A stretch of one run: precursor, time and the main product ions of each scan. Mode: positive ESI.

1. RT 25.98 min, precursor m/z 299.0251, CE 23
# m/z,I [%]
77.8929,100
225.1277,99
186.2202,88
291.8198,80
288.0681,80
120.1617,78
88.1088,76
87.0084,74
271.2296,72

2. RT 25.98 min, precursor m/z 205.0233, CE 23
# m/z,I [%]
205.0229,100
88.9784,20
65.9899,9

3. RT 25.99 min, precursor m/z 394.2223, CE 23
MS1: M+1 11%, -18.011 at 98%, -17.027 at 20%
# m/z,I [%]
228.9600,100
77.8808,81
228.9718,76
361.2932,75
313.9713,72
269.8827,69

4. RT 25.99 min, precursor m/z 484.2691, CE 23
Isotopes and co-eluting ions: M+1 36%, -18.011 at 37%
# m/z,I [%]
484.2761,100
202.0889,46
131.0765,24
159.0551,24
288.1804,24
236.1653,23
119.9178,22
67.0487,21

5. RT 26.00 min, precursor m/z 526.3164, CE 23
# m/z,I [%]
392.1323,100
223.1604,88
400.7595,85
404.0885,83
248.8878,83
178.7942,79

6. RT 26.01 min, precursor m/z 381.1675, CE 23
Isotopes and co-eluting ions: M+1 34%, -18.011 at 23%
# m/z,I [%]
381.1665,100
202.0657,10
228.9631,9
326.4026,8
145.0522,7
317.8805,7
375.1676,6
152.8034,6

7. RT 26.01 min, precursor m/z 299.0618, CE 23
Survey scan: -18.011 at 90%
# m/z,I [%]
225.1280,100
228.9619,82
109.0637,47
55.0252,47
294.7419,46
176.8398,44
214.7767,41

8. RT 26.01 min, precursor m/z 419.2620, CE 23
# m/z,I [%]
296.9486,100
252.9451,93
371.3764,92
52.0334,87
101.0575,83
249.9780,82

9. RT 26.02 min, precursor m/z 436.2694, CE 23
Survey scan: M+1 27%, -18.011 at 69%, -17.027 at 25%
# m/z,I [%]
228.9659,100
50.5361,33
110.2720,31
78.6229,29
180.6250,28
89.5543,27
182.2904,27
95.9561,27

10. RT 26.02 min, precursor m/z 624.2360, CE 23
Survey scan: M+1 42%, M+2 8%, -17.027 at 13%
# m/z,I [%]
328.3702,100
120.9224,90
167.9235,86
403.9840,84
154.9754,83
394.9867,81

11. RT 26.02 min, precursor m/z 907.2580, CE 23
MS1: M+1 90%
# m/z,I [%]
355.0707,100
429.0885,89
423.7719,77
391.9533,69
705.4712,67
97.9680,62
592.5933,61
356.0709,61
892.5677,60
323.2843,58
440.5209,57

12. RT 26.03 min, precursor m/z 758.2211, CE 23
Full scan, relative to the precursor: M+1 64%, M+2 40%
# m/z,I [%]
299.0615,100
429.0887,58
503.1071,58
415.0365,43
281.0511,36
355.0700,35
359.0282,32
239.0950,19
221.0845,17
149.0451,12
167.0558,12
228.9702,11
341.0181,11
295.1026,10
758.2238,10
225.0432,10
87.0729,6
457.2244,6
80.9481,6
96.9256,6
130.1470,5
115.0189,5
531.4496,5

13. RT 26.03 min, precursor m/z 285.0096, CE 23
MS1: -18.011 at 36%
# m/z,I [%]
228.9682,100
261.3103,85
74.0398,83
235.0407,79
185.9990,79
67.9133,72
124.1314,71
144.8153,70

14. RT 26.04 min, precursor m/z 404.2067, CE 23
# m/z,I [%]
228.9663,100
148.8509,66
246.9604,63
385.1531,62
65.0841,61
109.1101,57
348.1062,52
138.9812,51

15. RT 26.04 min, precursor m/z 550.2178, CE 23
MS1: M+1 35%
# m/z,I [%]
88.9786,100
300.5051,98
65.0320,88
190.7387,85
106.2805,85
196.6750,83
70.5217,83
82.7772,83
61.2600,82
350.4466,82
353.9512,81
186.7096,77
257.4175,76
162.3617,75

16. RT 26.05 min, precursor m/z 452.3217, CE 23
# m/z,I [%]
269.2874,100
446.1366,84
443.7072,81
123.9839,77
163.1517,73
223.0607,72

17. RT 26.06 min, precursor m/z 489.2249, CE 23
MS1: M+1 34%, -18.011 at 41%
# m/z,I [%]
489.2249,100
228.9650,7
89.0512,5
225.9788,5
77.8844,5
199.2532,5
60.9833,5

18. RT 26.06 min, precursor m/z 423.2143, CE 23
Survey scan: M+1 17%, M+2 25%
# m/z,I [%]
423.2136,100
267.7566,7
228.9638,6
105.0795,6
215.0110,6
124.1133,5

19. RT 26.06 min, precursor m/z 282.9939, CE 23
# m/z,I [%]
183.0135,100
139.8782,94
50.8946,90

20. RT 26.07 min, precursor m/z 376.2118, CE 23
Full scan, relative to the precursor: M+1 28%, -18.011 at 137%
# m/z,I [%]
228.9692,100
376.2094,98
148.9301,86
184.1155,81
159.8566,75
339.9136,73
52.9898,69

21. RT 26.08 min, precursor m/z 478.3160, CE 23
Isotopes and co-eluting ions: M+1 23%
# m/z,I [%]
228.9683,100
228.9561,68
141.0384,60
74.0711,53
170.0424,52
63.9050,51
218.0890,49
256.1675,49
70.9656,49

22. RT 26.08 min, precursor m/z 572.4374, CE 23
# m/z,I [%]
228.9603,100
228.9756,24
157.0259,15
395.7763,15
137.0208,14

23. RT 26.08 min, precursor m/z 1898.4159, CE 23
# m/z,I [%]
202.0888,100
228.9642,93
1867.0081,83
201.6524,74
216.8152,73
560.6948,71
209.8869,71
227.8566,70
394.7157,67

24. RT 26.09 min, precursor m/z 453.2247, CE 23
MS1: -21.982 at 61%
# m/z,I [%]
453.2250,100
228.9669,65
64.0415,35
220.9967,31
291.2222,29
138.8693,29
77.9265,28
87.8901,28
200.1406,28

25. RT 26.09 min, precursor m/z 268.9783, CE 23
# m/z,I [%]
268.9786,100
65.6294,89
65.1414,87
85.7682,80
60.1446,78
133.6789,77
222.1769,75
95.5831,74
247.4680,70
70.7590,69
128.6730,68

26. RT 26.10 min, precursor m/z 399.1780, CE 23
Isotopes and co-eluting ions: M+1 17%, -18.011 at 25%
# m/z,I [%]
399.1776,100
169.3193,3
66.3168,2
109.4215,2
165.7498,2
110.2417,2
117.6157,2
169.3101,2
255.6951,2
162.8932,2

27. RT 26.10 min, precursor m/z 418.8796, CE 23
# m/z,I [%]
202.0658,100
228.9666,87
321.6581,57
159.1674,55
66.0439,52
152.8070,48

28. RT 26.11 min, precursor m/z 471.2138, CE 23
# m/z,I [%]
471.2135,100
328.7684,28
298.0279,22
332.7027,21
227.1032,19
96.8756,18
133.8682,18
56.9582,17
183.9480,17

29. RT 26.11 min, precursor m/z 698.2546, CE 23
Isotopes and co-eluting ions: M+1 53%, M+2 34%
# m/z,I [%]
228.9691,100
351.4244,51
576.2274,51
81.8771,48
584.9000,45
244.8425,45
203.7847,44

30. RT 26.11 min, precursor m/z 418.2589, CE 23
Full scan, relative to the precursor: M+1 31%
# m/z,I [%]
140.1466,100
94.0111,97
88.9782,97
230.2025,80
198.1614,76
135.9956,72

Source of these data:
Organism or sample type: Homo sapiens
Mass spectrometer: Thermo Orbitrap Exploris 240
Sample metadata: material: cultured fibroblast cells; treatment: mock infection; time: 72 hours post infection; strain: HFF-hTERT fibroblasts; chromatography: Reversed phase; Phenomenex Kinetex C18 (100 x 2.1mm,2.6um)
Dataset: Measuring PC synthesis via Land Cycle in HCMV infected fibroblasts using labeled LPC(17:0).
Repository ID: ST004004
